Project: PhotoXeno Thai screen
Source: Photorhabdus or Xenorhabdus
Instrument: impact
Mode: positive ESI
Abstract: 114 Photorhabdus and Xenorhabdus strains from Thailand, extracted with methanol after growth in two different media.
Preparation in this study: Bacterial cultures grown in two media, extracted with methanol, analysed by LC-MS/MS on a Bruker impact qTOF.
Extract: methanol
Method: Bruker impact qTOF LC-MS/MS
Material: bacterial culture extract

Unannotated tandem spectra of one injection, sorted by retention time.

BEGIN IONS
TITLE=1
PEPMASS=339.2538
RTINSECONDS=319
100.1109 15
112.0859 14
114.0903 95
128.1064 9
142.0857 100
185.1646 24
213.1596 35
227.1771 12
244.2130 27
326.2436 27
END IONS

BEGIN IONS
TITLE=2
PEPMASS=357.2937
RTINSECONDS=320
110.0701 16
116.0699 100
120.0790 13
129.1017 9
130.0660 8
130.0840 11
132.0108 17
220.0875 16
227.1049 9
249.0705 10
END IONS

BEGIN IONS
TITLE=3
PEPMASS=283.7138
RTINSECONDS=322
116.0701 15
191.0855 59
192.0929 97
193.0961 15
202.0776 20
203.0842 39
204.0921 17
205.1005 16
220.0885 100
221.0920 21
END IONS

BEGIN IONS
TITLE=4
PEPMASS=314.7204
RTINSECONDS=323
110.0702 100
116.0709 23
120.0792 18
130.0655 24
143.0589 14
160.0768 13
176.0177 13
185.0916 20
186.0945 14
188.0701 24
END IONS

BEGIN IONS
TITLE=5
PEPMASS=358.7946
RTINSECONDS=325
116.0696 55
126.0908 19
160.0222 93
208.0628 22
220.0876 16
239.0273 100
240.0299 21
241.0438 35
267.0217 16
342.0545 23
END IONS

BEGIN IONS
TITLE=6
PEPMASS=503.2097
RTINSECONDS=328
130.0643 10
159.0914 3
183.0914 14
184.0756 50
185.0788 5
188.0707 6
229.0971 100
230.1005 12
283.1445 3
503.2149 4
END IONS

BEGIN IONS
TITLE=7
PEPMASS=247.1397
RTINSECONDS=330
95.0837 25
103.0531 22
109.0999 17
110.0695 56
115.0535 24
120.0794 100
123.0032 13
154.0730 32
172.1111 15
174.1284 21
END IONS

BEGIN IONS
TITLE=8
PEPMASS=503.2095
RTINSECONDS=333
116.0700 14
130.0639 9
183.0910 10
184.0756 48
185.0807 6
188.0695 6
213.1232 10
229.0971 100
230.1015 12
283.1449 6
END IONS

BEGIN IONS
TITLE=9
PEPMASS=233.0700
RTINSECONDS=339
95.0840 100
102.0523 21
116.0148 30
118.0643 40
120.0799 28
129.1014 15
130.0650 73
202.0783 40
203.0614 18
203.0832 16
END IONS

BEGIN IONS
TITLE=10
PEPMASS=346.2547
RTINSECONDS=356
116.0703 28
120.0798 100
132.1017 32
177.0546 85
178.0604 16
191.1180 94
215.0811 17
219.1137 53
279.1681 18
346.2598 44
END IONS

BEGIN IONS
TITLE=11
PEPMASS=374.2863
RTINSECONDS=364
129.1013 35
257.1974 10
294.8912 8
295.2265 6
364.2865 26
364.9538 20
370.2897 100
370.9590 66
371.2932 13
374.2904 45
END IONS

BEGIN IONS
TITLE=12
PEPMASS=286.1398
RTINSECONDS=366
100.0205 8
103.0536 4
115.0858 6
116.0483 8
121.0642 20
129.1016 22
144.0438 100
145.0472 9
146.0267 5
257.1975 4
END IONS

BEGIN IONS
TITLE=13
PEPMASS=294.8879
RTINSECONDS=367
115.0522 18
123.1147 18
129.1018 100
138.0545 19
144.0444 84
145.0458 19
220.0880 26
221.0960 18
257.1942 27
294.8900 27
END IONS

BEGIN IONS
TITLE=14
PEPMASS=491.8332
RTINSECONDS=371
116.0699 85
129.1011 40
159.0920 53
185.1276 65
214.0972 62
275.2072 36
345.1705 71
351.2030 56
373.1647 87
491.8374 100
END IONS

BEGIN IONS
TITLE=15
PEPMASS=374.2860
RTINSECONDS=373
116.0702 9
129.1017 30
220.0887 10
243.1827 7
355.1394 23
364.2838 7
368.2848 9
370.2875 32
370.9592 13
374.2902 100
END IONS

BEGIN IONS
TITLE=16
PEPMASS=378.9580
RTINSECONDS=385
129.1018 22
294.8917 9
368.9596 8
369.2925 11
372.9580 12
373.2910 11
374.9618 41
375.2968 38
376.7796 8
378.9618 100
END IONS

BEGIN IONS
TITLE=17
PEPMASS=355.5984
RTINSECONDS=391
129.1011 12
300.7411 7
309.7464 7
322.7516 6
327.2637 16
327.7650 6
331.7584 13
349.2772 100
349.7787 35
350.2784 12
END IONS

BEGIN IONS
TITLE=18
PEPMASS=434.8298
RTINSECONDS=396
129.1016 53
130.0859 8
147.1122 14
243.1817 13
257.1968 11
275.2076 21
425.8289 12
426.3265 9
426.8336 13
434.8336 100
END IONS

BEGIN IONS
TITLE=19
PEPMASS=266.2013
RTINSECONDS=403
95.0844 20
97.9666 15
129.1016 100
130.1031 16
147.1129 18
192.0923 15
220.0876 54
221.0915 20
243.1819 29
257.1985 15
END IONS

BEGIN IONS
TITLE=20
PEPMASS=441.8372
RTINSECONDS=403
114.0904 54
129.1013 11
142.0856 90
173.1291 3
185.1648 5
213.1597 100
245.1854 4
326.2437 19
432.8370 4
441.8407 18
END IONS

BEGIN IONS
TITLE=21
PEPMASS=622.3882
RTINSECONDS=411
116.0703 13
120.0788 24
129.1023 10
213.1237 100
233.1651 17
239.2113 19
267.2055 11
388.2535 9
492.3165 9
622.3954 18
END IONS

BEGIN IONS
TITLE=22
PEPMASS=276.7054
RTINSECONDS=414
95.0844 11
111.9839 14
115.0860 12
129.1015 35
144.0437 100
145.0467 15
192.0931 25
205.1012 13
220.0884 88
235.1110 15
END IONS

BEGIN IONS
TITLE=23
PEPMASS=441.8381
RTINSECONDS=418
129.1016 30
130.0853 5
147.1126 9
243.1825 12
257.1985 4
275.2076 15
432.8373 13
433.3361 10
433.8393 5
441.8416 100
END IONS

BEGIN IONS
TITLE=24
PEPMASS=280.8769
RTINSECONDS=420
95.0844 6
129.1020 24
192.0936 14
203.0861 8
205.1013 22
220.0882 100
221.0924 17
235.1111 20
257.1971 7
263.1063 6
END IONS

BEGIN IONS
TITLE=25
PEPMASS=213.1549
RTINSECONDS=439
115.0536 21
140.0496 13
167.0594 27
168.0668 16
169.0759 100
170.0802 10
192.0681 9
193.0755 78
194.0797 12
211.0863 98
END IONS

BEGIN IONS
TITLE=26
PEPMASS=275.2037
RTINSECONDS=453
95.0851 20
105.0685 17
106.0719 34
115.0854 29
129.1005 58
130.0856 17
151.0013 14
204.0916 17
214.2166 100
220.0872 23
END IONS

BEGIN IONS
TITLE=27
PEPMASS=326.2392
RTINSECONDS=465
105.0691 50
114.0902 100
129.1010 25
142.0846 21
143.1217 30
171.1486 47
185.1639 33
196.1355 19
199.1448 27
312.2284 44
END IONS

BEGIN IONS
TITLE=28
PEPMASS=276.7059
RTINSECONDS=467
129.1017 7
191.0844 5
192.0933 35
202.0795 4
203.0849 17
204.0927 6
205.1015 17
219.0802 4
220.0884 100
235.1117 14
END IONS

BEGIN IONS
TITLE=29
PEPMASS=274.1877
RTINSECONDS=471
96.0789 18
105.0683 19
114.0900 100
129.1021 69
150.1292 13
150.9999 21
154.1206 17
182.1172 16
185.1661 30
196.1331 16
END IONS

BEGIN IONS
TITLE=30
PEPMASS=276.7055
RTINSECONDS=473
114.0898 37
150.1286 66
185.1646 44
192.0934 29
196.1330 19
203.0849 17
205.1009 13
213.1599 34
220.0878 100
235.1117 18
END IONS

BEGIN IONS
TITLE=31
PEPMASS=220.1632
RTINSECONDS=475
105.0685 87
114.0896 39
115.0522 48
122.0951 48
134.9552 36
146.0600 30
150.1270 28
191.0857 100
192.0924 58
193.0999 30
END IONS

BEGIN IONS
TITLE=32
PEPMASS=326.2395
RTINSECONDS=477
100.0748 27
114.0897 39
131.0471 9
132.9720 16
152.9452 19
185.1645 100
213.1598 25
246.0817 12
249.0893 35
250.0913 18
END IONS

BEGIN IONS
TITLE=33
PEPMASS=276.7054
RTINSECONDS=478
114.0904 10
150.1288 25
185.1645 9
192.0931 33
196.1340 8
203.0864 10
205.1015 12
213.1590 9
220.0883 100
235.1109 11
END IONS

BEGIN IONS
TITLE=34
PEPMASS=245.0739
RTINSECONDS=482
95.0846 43
98.0579 34
103.0539 45
120.0799 100
121.0004 24
131.0488 17
151.0051 18
154.0707 24
166.0788 20
184.2077 50
END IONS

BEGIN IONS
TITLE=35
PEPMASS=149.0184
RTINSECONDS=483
99.0371 13
103.0529 24
105.0451 15
105.9923 13
106.9669 13
117.0535 14
121.0388 100
122.0424 25
131.0471 28
149.0211 32
END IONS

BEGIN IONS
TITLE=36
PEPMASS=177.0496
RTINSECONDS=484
101.0022 16
103.0527 23
115.0539 13
116.0115 6
121.0290 44
128.0628 7
129.0643 9
149.0227 100
150.0270 13
165.0691 9
END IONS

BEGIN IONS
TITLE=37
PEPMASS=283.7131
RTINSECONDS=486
191.0851 55
192.0925 87
193.0964 20
202.0779 16
203.0856 28
204.0926 11
205.1006 15
220.0883 95
221.0921 15
228.2321 100
END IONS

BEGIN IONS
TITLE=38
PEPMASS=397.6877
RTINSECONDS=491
100.1105 100
129.1023 19
130.0640 70
193.1323 18
318.1473 32
320.6897 17
321.1135 19
340.2571 25
341.1574 31
397.6918 44
END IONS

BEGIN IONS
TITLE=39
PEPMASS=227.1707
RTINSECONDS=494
103.0507 18
145.9279 29
149.0227 100
150.0269 45
154.1576 29
165.0550 18
181.0966 68
189.0546 18
200.1655 21
225.1046 19
END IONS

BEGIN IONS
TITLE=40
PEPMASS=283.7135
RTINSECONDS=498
100.1106 7
192.0928 31
193.0976 7
203.0858 13
204.0925 5
205.1007 16
220.0884 100
221.0923 17
235.1113 14
248.1072 8
END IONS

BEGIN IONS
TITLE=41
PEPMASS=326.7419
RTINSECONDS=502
114.0901 100
123.0056 11
129.1013 12
134.9765 19
142.0856 36
143.1219 10
152.9459 31
171.1497 19
196.1326 26
213.1611 13
END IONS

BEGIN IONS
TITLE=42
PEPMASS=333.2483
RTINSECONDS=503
114.0907 64
142.0863 37
147.1127 47
179.9635 100
196.1365 38
197.9754 43
213.1601 46
257.9790 37
276.7112 42
326.2478 98
END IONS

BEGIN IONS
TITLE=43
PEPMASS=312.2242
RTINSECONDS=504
95.0835 22
103.0530 16
117.0204 14
136.9744 100
147.1167 14
152.9426 16
154.9836 17
156.8900 16
163.0162 12
171.1510 19
END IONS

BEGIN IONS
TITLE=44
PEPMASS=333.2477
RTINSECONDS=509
114.0902 42
142.0859 48
150.1290 41
185.1647 23
196.1331 48
213.1591 41
220.1682 86
276.7097 42
326.2441 100
327.2474 23
END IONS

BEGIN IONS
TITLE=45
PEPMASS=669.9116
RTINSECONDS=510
129.1018 26
187.1078 39
329.1818 79
342.2386 31
356.2175 35
370.2339 89
442.2660 32
469.3022 100
470.3042 27
582.3851 24
END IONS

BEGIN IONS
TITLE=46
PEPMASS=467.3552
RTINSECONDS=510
95.0831 22
129.1020 44
130.0848 73
141.9620 12
147.1122 100
243.1827 12
280.2654 14
298.2752 52
340.2562 26
452.9921 13
END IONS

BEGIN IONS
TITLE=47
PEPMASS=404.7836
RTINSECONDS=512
114.0892 34
142.0845 40
185.1648 68
196.1329 100
197.1341 21
213.1600 54
257.1629 56
287.6999 26
326.2448 92
404.7837 19
END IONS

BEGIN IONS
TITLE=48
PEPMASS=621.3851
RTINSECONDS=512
129.1019 43
143.0815 28
214.1450 21
232.1294 100
253.1543 37
298.1776 41
342.2399 43
345.2134 48
356.2189 27
370.2332 34
END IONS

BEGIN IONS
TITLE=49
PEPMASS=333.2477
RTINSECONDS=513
114.0901 38
142.0857 25
150.1299 37
196.1335 22
213.1606 30
220.1675 80
276.7102 62
317.0753 20
326.2435 100
327.2470 11
END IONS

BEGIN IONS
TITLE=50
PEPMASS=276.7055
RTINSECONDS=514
115.0526 3
191.0846 7
192.0934 39
202.0788 4
203.0855 15
205.1017 18
219.0811 4
220.0885 100
221.0945 5
235.1126 18
END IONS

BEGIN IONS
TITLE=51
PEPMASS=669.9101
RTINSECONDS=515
129.1014 37
187.1077 33
253.1558 22
326.2437 100
329.1819 74
356.2169 40
370.2320 44
439.3273 50
469.3013 72
470.3011 21
END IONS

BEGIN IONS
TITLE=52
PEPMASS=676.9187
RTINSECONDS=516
187.1075 50
253.1549 39
267.1702 57
285.1814 38
326.2437 34
329.1819 100
370.2330 79
384.2487 93
442.2661 36
483.3180 99
END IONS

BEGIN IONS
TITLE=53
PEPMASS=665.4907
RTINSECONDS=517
142.0868 34
187.1085 100
253.1523 32
258.1449 35
329.1820 76
330.1876 37
356.2163 50
370.2342 43
483.3175 40
662.3576 36
END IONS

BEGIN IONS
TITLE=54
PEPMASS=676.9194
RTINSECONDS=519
187.1075 37
253.1546 35
267.1703 41
326.2440 80
329.1825 81
370.2348 69
384.2493 78
439.3277 37
442.2666 33
483.3170 100
END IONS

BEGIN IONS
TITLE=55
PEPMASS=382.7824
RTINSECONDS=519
114.0888 19
130.0653 42
136.9754 26
142.0839 20
213.1606 21
220.1677 42
276.7100 28
303.1045 43
326.2421 100
364.1334 46
END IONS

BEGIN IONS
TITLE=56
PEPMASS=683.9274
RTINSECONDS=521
159.0918 81
285.1233 59
302.1498 100
317.1492 43
360.1705 30
373.1662 24
388.1654 99
546.2495 20
574.2437 44
661.3120 24
END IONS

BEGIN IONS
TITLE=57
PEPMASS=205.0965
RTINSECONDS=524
115.0530 39
127.0534 30
128.0612 19
155.0603 65
178.0780 17
189.0699 37
190.0772 47
202.0771 54
203.0852 100
205.1004 75
END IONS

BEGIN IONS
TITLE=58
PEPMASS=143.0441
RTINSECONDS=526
99.9618 20
101.1164 6
115.0529 100
116.9705 8
117.0568 11
117.9120 6
127.9733 4
134.9189 5
143.0474 5
END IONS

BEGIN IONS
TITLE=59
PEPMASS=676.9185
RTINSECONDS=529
129.1013 24
187.1073 30
253.1549 20
329.1821 69
342.2388 38
370.2338 100
371.2369 20
442.2666 27
483.3177 77
596.4004 22
END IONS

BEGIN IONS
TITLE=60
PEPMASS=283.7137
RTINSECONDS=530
191.0858 6
192.0934 28
193.0977 6
203.0854 12
204.0916 6
205.1010 16
220.0884 100
221.0918 18
235.1111 14
263.1072 4
END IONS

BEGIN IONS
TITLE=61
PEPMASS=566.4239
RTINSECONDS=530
130.0868 35
196.1319 71
210.1501 74
220.0874 31
326.2429 100
340.2601 99
453.3448 50
490.6743 33
530.3489 31
566.4265 56
END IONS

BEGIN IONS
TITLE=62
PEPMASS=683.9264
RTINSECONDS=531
187.1074 17
201.1238 26
214.1438 17
253.1547 18
342.2396 31
343.1981 43
370.2331 100
384.2487 23
483.3173 71
596.4014 23
END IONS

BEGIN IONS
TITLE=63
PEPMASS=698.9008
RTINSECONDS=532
201.1212 11
267.1701 20
285.1827 11
370.2354 18
694.9203 20
695.4205 21
695.8972 71
696.3965 66
696.8967 25
698.9064 100
END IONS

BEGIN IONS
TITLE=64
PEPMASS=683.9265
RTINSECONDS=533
187.1074 41
267.1706 70
285.1810 44
329.1822 68
343.1973 24
356.2545 29
370.2336 41
384.2487 100
483.3162 35
497.3329 56
END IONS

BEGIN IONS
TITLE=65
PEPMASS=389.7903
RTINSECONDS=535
100.1116 28
114.0903 24
129.1017 18
136.9734 100
149.0230 68
154.9841 28
213.1605 21
214.9866 19
230.9603 20
327.2420 20
END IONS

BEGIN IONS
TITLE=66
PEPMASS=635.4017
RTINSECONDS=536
143.0823 23
143.1185 29
196.1328 45
232.1296 52
253.1556 20
267.1695 100
285.1840 29
298.1748 30
384.2508 60
497.3321 26
END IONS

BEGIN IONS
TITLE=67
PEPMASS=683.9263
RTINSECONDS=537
187.1077 25
267.1706 40
285.1812 33
329.1825 51
356.2533 20
384.2490 100
442.2636 19
497.3331 56
498.3362 18
610.4158 20
END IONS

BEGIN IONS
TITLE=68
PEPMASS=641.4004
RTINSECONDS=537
129.1010 24
253.1542 26
258.1448 63
259.1475 14
270.1801 16
342.2390 28
370.2326 100
371.2322 48
483.3170 70
484.3183 19
END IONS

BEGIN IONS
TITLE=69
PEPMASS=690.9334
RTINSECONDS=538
201.1232 33
267.1706 57
285.1821 36
343.1972 49
356.2545 26
384.2494 100
497.3357 50
584.3672 18
610.4173 25
690.9334 19
END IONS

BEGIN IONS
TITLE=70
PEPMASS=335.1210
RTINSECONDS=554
101.9484 40
129.1091 17
131.0017 11
132.9581 14
134.9615 14
147.1121 17
179.9644 30
236.1069 12
275.0298 11
335.1241 100
END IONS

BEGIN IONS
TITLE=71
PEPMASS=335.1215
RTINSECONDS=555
101.9491 9
129.1007 13
171.1484 10
179.9631 15
185.1654 9
197.9743 8
213.1594 14
220.0898 11
235.1113 7
335.1242 100
END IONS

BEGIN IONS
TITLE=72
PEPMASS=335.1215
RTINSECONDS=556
101.9484 9
129.1018 13
148.0579 7
179.9627 14
185.1644 5
199.1457 5
213.1565 5
220.0877 9
260.1963 7
335.1253 100
END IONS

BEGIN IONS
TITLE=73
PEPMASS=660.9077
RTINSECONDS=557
129.1010 23
214.1426 28
253.1549 43
335.1232 19
342.2386 39
356.2184 20
370.2339 100
469.3028 69
470.3049 20
554.3423 20
END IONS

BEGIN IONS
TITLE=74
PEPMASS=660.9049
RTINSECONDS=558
129.1014 33
200.1270 22
214.1451 30
253.1543 32
342.2381 37
356.2183 58
370.2338 76
371.2350 23
469.3025 100
470.3036 26
END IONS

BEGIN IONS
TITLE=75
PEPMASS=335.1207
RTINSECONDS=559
101.9484 11
109.1000 10
129.1005 9
179.9641 23
197.9731 11
205.1191 9
232.0860 6
257.9767 8
331.2061 11
335.1253 100
END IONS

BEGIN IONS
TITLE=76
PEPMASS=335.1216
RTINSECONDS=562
97.0996 11
101.9474 20
118.0662 11
130.0847 21
131.0040 11
134.9550 15
147.1112 23
213.1585 15
220.0886 16
335.1248 100
END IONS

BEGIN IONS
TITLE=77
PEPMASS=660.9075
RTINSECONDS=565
129.1018 70
187.1067 53
196.1329 48
214.1434 46
253.1538 59
271.1661 29
342.2394 52
370.2327 100
371.2348 36
469.3012 34
END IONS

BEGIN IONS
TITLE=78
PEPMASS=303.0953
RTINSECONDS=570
105.0704 23
191.0849 100
192.0920 89
193.0965 67
204.0908 38
205.1005 31
206.1051 31
220.0873 53
221.0905 92
303.0993 46
END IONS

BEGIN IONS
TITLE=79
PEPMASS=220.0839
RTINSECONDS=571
115.0532 4
165.0700 13
166.0738 2
189.0699 19
190.0771 16
191.0855 100
192.0915 32
193.0951 4
202.0772 2
203.0842 2
END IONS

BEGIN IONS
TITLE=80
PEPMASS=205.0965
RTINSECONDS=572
127.0535 36
128.0604 26
155.0598 51
165.0697 14
178.0772 24
189.0699 34
190.0772 44
202.0776 89
203.0849 100
205.1004 57
END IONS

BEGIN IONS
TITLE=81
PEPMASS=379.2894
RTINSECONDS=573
100.0747 1
101.0024 3
130.0856 2
147.1117 2
153.0996 15
188.0686 1
195.1107 4
220.0910 1
303.0994 6
379.2928 100
END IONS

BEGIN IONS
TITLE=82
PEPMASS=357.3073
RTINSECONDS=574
114.0904 15
131.1172 12
192.0932 27
203.0856 13
204.0918 5
205.1010 22
220.0883 100
221.0919 14
235.1115 18
263.1069 8
END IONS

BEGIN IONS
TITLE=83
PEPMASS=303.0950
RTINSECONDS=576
191.0847 26
192.0917 38
193.0976 37
203.0836 16
205.0987 17
220.0882 36
221.0915 100
236.1136 15
243.0750 12
303.0966 19
END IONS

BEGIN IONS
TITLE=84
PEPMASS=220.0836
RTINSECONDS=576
115.0535 2
165.0700 9
166.0736 1
178.0781 1
189.0698 13
190.0772 13
191.0855 100
192.0918 35
193.0962 5
203.0858 1
END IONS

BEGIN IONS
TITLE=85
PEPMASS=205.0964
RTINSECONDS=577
127.0535 34
128.0608 23
155.0598 47
165.0702 13
178.0777 23
189.0698 32
190.0774 46
202.0776 86
203.0851 100
205.1001 67
END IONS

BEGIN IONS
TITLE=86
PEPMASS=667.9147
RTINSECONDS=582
129.1008 30
214.1439 24
253.1554 37
271.1661 29
326.2446 20
342.2391 50
370.2340 100
371.2368 22
483.3158 52
561.8531 23
END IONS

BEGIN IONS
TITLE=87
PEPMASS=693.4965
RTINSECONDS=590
124.0790 10
352.2440 19
364.2428 30
413.2654 10
437.1886 20
438.1956 11
689.9009 86
690.4003 100
690.9011 57
691.4063 13
END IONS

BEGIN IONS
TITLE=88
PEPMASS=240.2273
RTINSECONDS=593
98.0942 8
115.0524 9
120.0795 8
165.0705 100
166.0720 12
198.2209 15
202.0763 14
203.0821 10
204.0974 10
228.0910 8
END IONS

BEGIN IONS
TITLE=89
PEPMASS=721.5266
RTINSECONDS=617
132.1008 3
253.1756 3
265.1758 4
356.2809 3
366.2613 88
367.2651 19
368.2671 3
378.2613 100
379.2655 22
380.2671 2
END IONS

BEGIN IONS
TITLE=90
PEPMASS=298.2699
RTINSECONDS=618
95.0847 47
97.0997 17
116.0744 14
123.1165 30
140.9844 18
191.0870 14
192.0932 19
220.0882 18
280.2999 100
281.3044 41
END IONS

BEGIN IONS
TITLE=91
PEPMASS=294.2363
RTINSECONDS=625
105.0316 49
115.0526 88
116.0578 24
136.9393 26
189.0702 23
190.0766 43
191.0861 100
202.0754 45
203.0843 53
219.0799 31
END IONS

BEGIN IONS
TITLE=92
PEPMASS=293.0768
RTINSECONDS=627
105.0332 39
115.0544 51
139.0841 23
159.0431 26
178.9998 23
191.0843 100
192.9533 24
202.0772 36
203.0842 60
219.0769 41
END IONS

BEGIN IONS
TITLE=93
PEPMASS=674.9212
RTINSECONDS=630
196.1347 18
214.1442 21
267.1710 69
285.1823 41
326.2440 25
356.2556 36
384.2485 100
497.3359 32
498.3362 18
568.8597 19
END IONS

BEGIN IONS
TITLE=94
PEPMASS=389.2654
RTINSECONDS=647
114.0890 8
132.1014 9
136.9742 7
149.0229 9
154.0829 10
196.0967 6
279.1930 100
280.1934 20
366.2320 6
384.2402 7
END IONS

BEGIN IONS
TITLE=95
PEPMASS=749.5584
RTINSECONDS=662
102.0669 22
133.0880 44
221.1382 13
375.1960 12
380.2762 59
391.0891 12
392.2764 100
402.2555 23
419.2291 12
465.2230 13
END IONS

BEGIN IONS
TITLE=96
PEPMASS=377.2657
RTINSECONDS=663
129.1018 32
133.0983 39
134.9567 29
137.1368 27
176.0408 44
238.2532 29
262.0964 26
267.1903 100
290.0574 35
319.1139 28
END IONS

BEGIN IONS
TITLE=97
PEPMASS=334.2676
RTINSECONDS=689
134.9518 9
147.1105 14
154.9456 8
160.0082 9
171.1502 9
185.1642 18
197.9771 9
292.1677 8
331.2146 11
334.2716 100
END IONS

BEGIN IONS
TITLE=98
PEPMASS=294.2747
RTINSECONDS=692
95.0837 91
101.9468 100
105.0317 45
120.9918 54
154.9428 73
156.0494 41
157.0209 58
203.0841 43
220.0862 88
252.2720 88
END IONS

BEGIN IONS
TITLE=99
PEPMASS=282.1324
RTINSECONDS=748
191.0851 25
192.0930 40
207.0914 37
208.0988 18
214.1001 39
215.1077 31
220.0887 52
222.1152 74
229.1231 27
252.1265 100
END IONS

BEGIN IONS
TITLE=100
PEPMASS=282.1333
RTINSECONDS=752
192.0929 23
207.0916 17
214.0987 17
215.1067 27
220.0878 25
222.1153 56
223.1207 15
229.1231 16
243.1214 15
252.1258 100
END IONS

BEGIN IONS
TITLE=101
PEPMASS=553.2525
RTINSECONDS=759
119.0848 1
120.0882 1
133.0667 1
149.0917 1
175.0348 1
299.1614 1
419.1841 4
419.2274 1
420.1815 1
553.2553 100
END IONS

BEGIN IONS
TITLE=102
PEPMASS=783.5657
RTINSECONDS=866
301.1407 3
393.2972 100
394.3004 21
395.3037 3
413.2657 56
414.2699 13
415.2716 2
END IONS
